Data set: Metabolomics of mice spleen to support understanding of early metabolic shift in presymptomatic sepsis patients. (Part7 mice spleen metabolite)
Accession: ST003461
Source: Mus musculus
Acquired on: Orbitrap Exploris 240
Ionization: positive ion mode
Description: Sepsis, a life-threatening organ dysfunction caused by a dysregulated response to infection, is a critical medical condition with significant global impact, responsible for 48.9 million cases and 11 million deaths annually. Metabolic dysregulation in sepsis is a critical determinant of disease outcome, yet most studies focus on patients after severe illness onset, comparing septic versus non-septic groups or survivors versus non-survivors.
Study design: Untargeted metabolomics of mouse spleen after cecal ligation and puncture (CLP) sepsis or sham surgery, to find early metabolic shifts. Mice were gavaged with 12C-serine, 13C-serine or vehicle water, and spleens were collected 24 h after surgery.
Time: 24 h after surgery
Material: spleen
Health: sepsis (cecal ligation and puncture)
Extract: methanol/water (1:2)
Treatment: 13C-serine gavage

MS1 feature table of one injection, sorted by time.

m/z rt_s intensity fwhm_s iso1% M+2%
81.070 479 1.3e6 3 - -
139.148 479 1.2e6 3 - -
177.127 479 6.0e5 4 - -
309.204 479 5.4e5 5 - -
97.101 479 5.2e5 3 - -
205.159 479 3.5e5 4 - -
135.080 479 3.4e5 3 - -
427.317 479 3.3e5 3 - -
632.172 480 4.5e5 3 - -
209.154 480 1.2e6 3 - -
360.324 481 2.9e6 21 23 -
225.196 481 1.2e6 3 - -
228.269 481 6.4e5 3 - -
181.122 481 2.9e5 5 - -
369.384 481 2.9e5 14 - -
376.298 482 5.9e5 22 26 -
295.190 482 5.1e5 3 - -
318.281 482 4.2e5 3 - -
490.265 482 3.7e5 3 - -
355.246 482 3.1e5 3 - -
198.185 482 8.3e5 3 - -
288.290 484 1.0e6 6 18 -
384.275 484 4.0e5 5 - -
648.149 484 1.1e6 4 44 -
227.201 484 7.1e5 3 - -
249.206 485 1.7e6 4 19 -
758.570 485 1.5e6 84 52 26
302.269 485 1.1e6 3 - -
437.194 485 7.4e5 3 - -
171.138 485 5.0e5 15 - -
953.511 485 4.4e5 4 - -
119.085 485 4.3e5 3 - -
271.188 485 3.8e5 4 - -
319.175 485 3.4e5 3 - -
184.170 485 3.4e5 5 - -
68.576 485 3.1e6 3 - -
648.202 485 1.6e6 3 42 -
219.138 485 1.6e6 3 - -
617.154 485 8.2e5 3 - -
68.688 485 6.5e5 3 - -
716.101 485 6.3e5 3 - -
782.569 485 6.3e5 30 - -
68.464 485 6.2e5 4 - -
359.316 485 5.1e5 11 - -
173.154 485 4.5e5 4 - -
68.243 485 4.4e5 3 - -
254.211 485 4.2e5 3 - -
682.169 485 4.1e5 3 - -
68.575 485 4.1e5 3 - -
700.138 485 3.9e5 3 - -
674.218 485 3.8e5 3 - -
706.146 485 3.7e5 3 - -
738.083 485 3.5e5 3 - -
223.169 485 3.4e5 14 - -
711.100 485 3.2e5 3 - -
115.112 485 3.0e5 3 - -
381.298 486 7.0e5 17 - -
230.248 487 7.2e5 3 - -
217.122 487 6.5e5 3 - -
214.253 487 5.1e5 3 - -
193.159 487 3.0e5 5 - -
331.217 487 3.5e5 3 - -
231.159 488 3.1e6 3 13 -
171.102 488 1.8e6 3 - -
129.055 488 7.2e5 3 - -
189.112 488 6.9e5 3 - -
253.180 488 4.3e5 6 - -
143.070 488 4.2e5 3 - -
227.164 489 2.0e6 4 15 -
209.154 489 1.5e6 4 15 -
249.146 489 8.2e5 4 - -
135.117 489 3.9e5 3 - -
177.127 489 3.8e5 4 - -
153.127 489 3.3e5 3 - -
256.227 489 2.7e6 4 16 -
221.117 489 1.3e6 3 - -
278.209 489 1.2e6 3 16 -
290.269 489 1.1e6 3 - -
277.180 489 1.0e6 3 - -
310.235 489 7.6e5 3 - -
135.080 489 5.9e5 3 - -
201.127 489 4.0e5 3 - -
294.206 489 3.8e5 3 - -
149.096 489 3.5e5 3 - -
172.170 490 2.2e6 3 - -
387.193 490 3.4e5 3 - -
251.070 493 3.2e6 3 18 -
347.125 493 1.2e6 4 22 -
311.128 493 4.8e5 3 - -
223.075 493 3.4e5 3 - -
356.186 493 2.9e5 5 - -
230.248 493 4.5e5 3 - -
129.127 494 3.5e5 3 - -
177.055 495 7.4e5 3 - -
667.916 495 4.5e5 3 - -
251.128 495 4.4e5 3 - -
203.143 495 3.1e5 5 - -
579.863 495 9.5e5 3 - -
111.117 495 9.4e5 5 - -
239.162 495 8.9e5 5 - -
623.889 495 8.4e5 3 - -
304.300 495 7.3e5 3 - -
263.082 495 5.2e5 3 - -
535.335 496 1.6e6 3 - -
513.322 496 1.5e6 3 60 -
229.143 496 6.7e5 3 - -
297.082 497 2.1e6 3 - -
491.309 497 1.3e6 4 56 -
469.296 497 1.1e6 3 - -
315.093 497 7.9e5 3 - -
337.075 497 7.1e5 3 - -
224.062 497 6.0e5 3 - -
430.888 497 5.5e5 3 - -
299.062 497 5.2e5 3 - -
332.120 497 5.0e5 3 - -
225.060 497 5.0e5 3 - -
432.885 497 4.3e5 3 - -
298.082 497 4.1e5 3 - -
288.253 497 3.5e5 3 - -
288.290 497 1.5e6 3 19 -
268.227 497 8.0e5 4 - -
744.453 497 5.2e5 3 - -
700.427 497 5.0e5 3 - -
656.401 497 4.7e5 3 - -
788.478 497 4.3e5 3 - -
425.270 497 4.0e5 3 - -
447.784 497 3.9e5 3 - -
325.201 499 5.3e5 3 - -
667.414 499 9.1e5 4 67 -
185.154 499 5.3e5 3 - -
689.427 499 4.7e5 3 67 -
167.143 499 3.6e5 5 - -
601.374 500 2.3e6 3 61 -
623.388 500 1.8e6 4 61 -
645.401 500 1.3e6 3 70 -
153.127 500 3.2e5 4 - -
535.335 501 3.0e6 3 64 -
579.361 501 2.6e6 3 66 -
249.183 501 9.1e5 4 - -
209.190 501 8.5e5 3 18 -
191.179 501 8.1e5 4 - -
310.201 501 6.7e5 3 - -
135.117 501 4.1e5 4 - -
353.266 501 3.4e5 61 - -
513.322 501 3.3e6 4 60 -
491.309 501 3.0e6 3 54 -
327.078 501 2.3e6 3 20 -
297.204 501 6.3e5 72 15 -
304.894 501 4.7e5 76 - -
920.558 501 4.6e5 3 56 -
337.271 501 3.8e5 11 - -
315.157 501 3.6e5 3 - -
469.296 502 2.8e6 3 53 -
447.283 502 2.1e6 4 49 -
425.270 502 1.3e6 3 52 -
832.506 502 1.2e6 3 47 -
294.206 502 1.1e6 3 - -
876.531 502 7.9e5 3 45 -
682.290 502 5.0e5 60 - -
221.117 502 4.6e5 4 - -
272.258 502 3.5e5 4 - -
964.582 502 3.1e5 3 - -
700.427 503 2.1e6 3 37 -
744.453 503 2.0e6 3 40 11
788.479 503 1.5e6 3 47 12
231.159 503 1.5e6 4 14 -
175.096 503 8.2e5 3 - -
403.257 503 6.0e5 4 52 -
101.023 503 4.7e5 3 - -
119.034 503 4.1e5 3 - -
269.173 503 3.2e5 3 - -
656.401 503 1.9e6 3 37 11
612.374 503 1.6e6 4 36 -
568.348 503 1.3e6 3 31 -
524.322 503 9.3e5 3 30 -
480.296 503 6.2e5 3 - -
436.269 503 4.8e5 3 - -
309.206 504 1.8e6 3 18 -
367.257 505 4.1e5 3 - -
239.164 506 1.7e6 3 16 -
256.191 506 4.2e5 3 - -
183.102 506 4.1e5 5 - -
330.227 506 3.0e5 3 - -
86.060 506 2.9e5 4 - -
205.159 507 4.8e5 4 - -
368.301 507 3.8e5 3 - -
310.201 507 8.0e5 3 - -
198.185 507 5.3e5 3 - -
324.275 509 3.1e6 3 16 -
291.196 509 1.1e6 3 20 -
331.188 509 8.9e5 3 23 -
301.249 509 6.3e5 3 - -
165.055 509 3.5e5 3 - -
253.143 509 3.3e5 4 - -
343.296 510 2.8e6 4 22 -
365.278 510 7.1e5 3 - -
240.232 510 3.2e5 4 - -
186.185 511 3.1e5 4 - -
161.096 511 3.2e6 3 12 -
277.180 511 2.7e6 3 19 -
203.107 511 1.7e6 3 14 -
221.117 511 1.4e6 4 13 -
280.248 511 7.6e5 4 - -
238.144 511 6.6e5 3 - -
263.222 511 5.1e5 4 - -
294.206 511 3.8e5 5 - -
315.135 511 3.4e5 3 - -
354.285 512 2.1e6 4 20 -
320.243 512 4.1e5 7 - -
230.211 513 3.8e5 4 - -
235.169 517 1.1e6 4 18 -
256.300 517 8.1e5 5 18 -
171.102 520 2.9e6 3 11 -
267.157 520 7.6e5 3 - -
189.112 520 6.8e5 3 - -
129.055 520 5.7e5 3 - -
101.060 520 3.0e5 6 - -
297.243 522 4.9e5 4 - -
332.279 522 4.9e5 3 - -
337.235 522 4.8e5 3 - -
382.296 522 4.1e5 3 - -
279.232 522 4.1e5 4 - -
315.253 522 3.4e5 4 - -
315.264 522 7.7e5 6 17 -
189.073 523 1.4e6 79 7 -
219.174 525 3.6e5 8 - -
212.201 526 5.3e5 4 - -
98.984 526 3.8e5 3 - -
279.204 526 3.6e5 3 - -
177.127 526 3.1e5 5 - -
211.109 526 2.9e5 3 - -
467.239 528 1.2e6 3 31 -
451.276 528 1.0e6 5 30 -
412.336 528 4.6e5 3 - -
457.358 528 3.8e5 3 - -
93.630 529 3.2e6 3 - -
429.340 529 1.8e6 4 - -
315.301 529 1.8e6 3 23 -
540.269 529 1.6e6 3 37 -
841.653 529 1.4e6 3 - -
444.362 529 1.1e6 4 31 -
213.149 529 1.0e6 4 - -
376.293 529 8.5e5 4 - -
863.587 529 7.0e5 3 62 -
316.321 529 7.0e5 4 - -
503.290 529 5.2e5 4 - -
474.354 529 4.9e5 4 - -
868.656 529 4.6e5 3 - -
513.244 529 4.2e5 3 - -
413.320 529 4.1e5 3 - -
394.303 529 3.4e5 3 - -
613.170 529 3.3e5 4 - -
202.078 530 2.3e6 5 10 -
783.552 530 1.1e6 3 - -
203.086 530 6.3e5 5 - -
778.597 530 5.8e5 3 - -
267.172 530 5.3e5 4 - -
581.232 530 4.7e5 4 - -
149.023 530 2.2e6 2 - -
257.211 530 1.2e6 5 - -
366.285 530 8.4e5 3 21 -
349.259 530 7.8e5 4 - -
310.310 531 1.2e6 12 22 -
387.214 531 7.7e5 3 - -
310.201 531 3.1e5 3 - -
357.244 531 2.9e5 3 - -
335.125 532 1.5e6 3 22 -
248.258 532 4.7e5 4 - -
163.039 532 1.6e6 5 8 -
195.102 532 5.5e5 3 - -
265.216 532 5.3e5 4 - -
332.292 532 2.8e5 9 - -
266.209 533 1.3e6 3 - -
223.097 533 3.8e5 3 - -
269.248 534 5.0e5 4 17 -
682.290 534 5.2e5 14 - -
360.324 534 4.7e5 14 - -
361.222 536 1.8e6 4 18 -
383.204 536 8.3e5 4 21 -
129.055 536 6.5e5 3 - -
281.173 536 3.8e5 3 - -
203.128 536 3.7e5 5 - -
217.143 536 3.1e5 9 - -
389.112 536 2.4e6 3 28 17
297.082 536 2.0e6 3 - -
222.183 536 1.2e6 3 - -
223.064 536 1.0e6 3 - -
167.055 536 5.2e5 3 - -
371.101 536 5.1e5 3 28 -
299.062 536 3.3e5 3 - -
149.045 536 2.9e5 3 - -
299.079 536 2.8e5 3 - -
298.082 537 4.1e5 3 - -
301.141 539 3.1e6 4 16 -
181.050 539 4.6e5 4 - -
233.211 539 4.4e5 3 - -
317.115 539 3.8e5 4 - -
359.291 539 2.9e5 5 - -
185.117 540 2.2e6 4 11 -
359.243 541 3.6e5 4 - -
277.237 541 3.2e5 3 - -
399.235 541 5.9e5 5 19 -
271.227 542 1.4e6 5 16 -
285.242 542 8.2e5 5 - -
297.204 543 2.8e6 4 16 -
275.222 543 8.1e5 4 - -
191.085 544 1.9e6 4 16 -
233.190 544 1.1e6 4 17 -
275.258 544 6.9e5 4 - -
292.284 544 6.4e5 4 - -
392.281 544 6.3e5 6 - -
355.215 544 4.2e5 3 - -
397.236 545 6.0e5 6 - -
380.301 545 2.3e6 5 - -
719.491 545 7.6e5 3 41 -
357.244 545 4.1e5 5 - -
415.247 545 3.0e5 5 - -
406.297 545 2.9e5 5 - -
321.167 547 7.2e5 3 - -
200.201 547 1.2e6 5 12 -
297.082 547 3.7e5 5 - -
592.129 547 3.0e5 3 - -
416.367 549 1.5e6 4 24 -
363.320 549 3.3e5 3 - -
421.323 549 3.0e5 3 - -
247.227 551 7.5e5 7 15 -
440.268 551 2.7e6 4 23 -
423.241 551 5.9e5 4 24 -
467.205 551 2.9e5 4 - -
336.311 552 2.1e6 4 19 -
443.205 552 1.9e6 4 16 -
421.223 552 1.2e6 4 17 -
416.268 552 1.1e6 4 22 -
319.284 552 9.1e5 4 22 -
459.179 552 7.6e5 4 - -
326.378 552 3.5e5 3 - -
291.253 553 1.1e6 9 20 -
308.280 553 6.1e5 6 19 -
427.267 553 5.3e5 6 23 -
788.037 553 4.2e5 8 - -
746.564 553 3.4e5 5 - -
352.306 553 5.2e5 9 19 -
335.279 553 4.9e5 7 - -
396.332 553 4.2e5 6 - -
255.232 553 3.4e5 11 - -
273.185 554 1.5e6 4 19 -
709.386 555 3.2e5 5 - -
313.178 556 2.4e6 5 19 9
571.418 556 2.4e6 3 37 -
183.174 556 2.2e6 3 13 -
359.243 556 1.8e6 4 24 -
292.248 556 1.4e6 3 - -
394.280 556 1.3e6 5 25 -
746.615 556 5.7e5 3 - -
579.404 556 5.6e5 3 - -
318.244 556 5.2e5 4 - -
787.981 556 4.8e5 5 - -
95.086 556 4.8e5 5 - -
468.309 556 4.5e5 3 - -
109.101 556 4.3e5 5 - -
323.200 556 4.2e5 4 - -
746.666 556 4.0e5 5 - -
201.185 556 3.9e5 3 - -
787.926 556 3.9e5 10 - -
415.210 556 3.7e5 5 - -
306.264 556 3.7e5 3 - -
746.404 556 3.2e5 5 - -
372.347 556 3.1e5 3 - -
380.337 557 3.1e6 4 21 -
746.509 557 4.3e5 7 - -
310.238 557 4.2e5 3 - -
301.218 557 4.2e5 5 - -
834.272 557 3.3e5 9 - -
746.456 557 3.3e5 7 - -
834.332 557 3.0e5 10 - -
709.484 557 2.9e5 11 - -
460.294 557 3.2e6 4 23 -
465.249 557 1.2e6 3 21 -
268.227 557 1.1e6 4 15 -
487.231 557 1.0e6 4 27 -
363.311 557 6.9e5 4 - -
709.184 557 4.3e5 5 - -
385.292 557 3.9e5 4 - -
503.205 557 3.5e5 4 - -
233.190 557 3.1e5 4 - -
191.179 558 9.0e5 4 - -
788.092 558 3.8e5 6 - -
746.719 558 3.8e5 10 - -
373.306 559 6.0e5 4 - -
531.257 561 4.8e5 3 - -
504.320 562 3.2e6 4 25 -
429.319 562 5.4e5 4 24 -
387.274 562 5.1e5 9 26 -
542.324 563 3.5e5 4 - -
422.311 565 1.8e6 5 25 -
427.267 566 2.7e6 7 25 -
548.346 566 1.5e6 4 32 -
397.271 566 9.6e5 11 23 -
405.285 566 7.8e5 5 23 20
271.190 566 4.6e5 3 - -
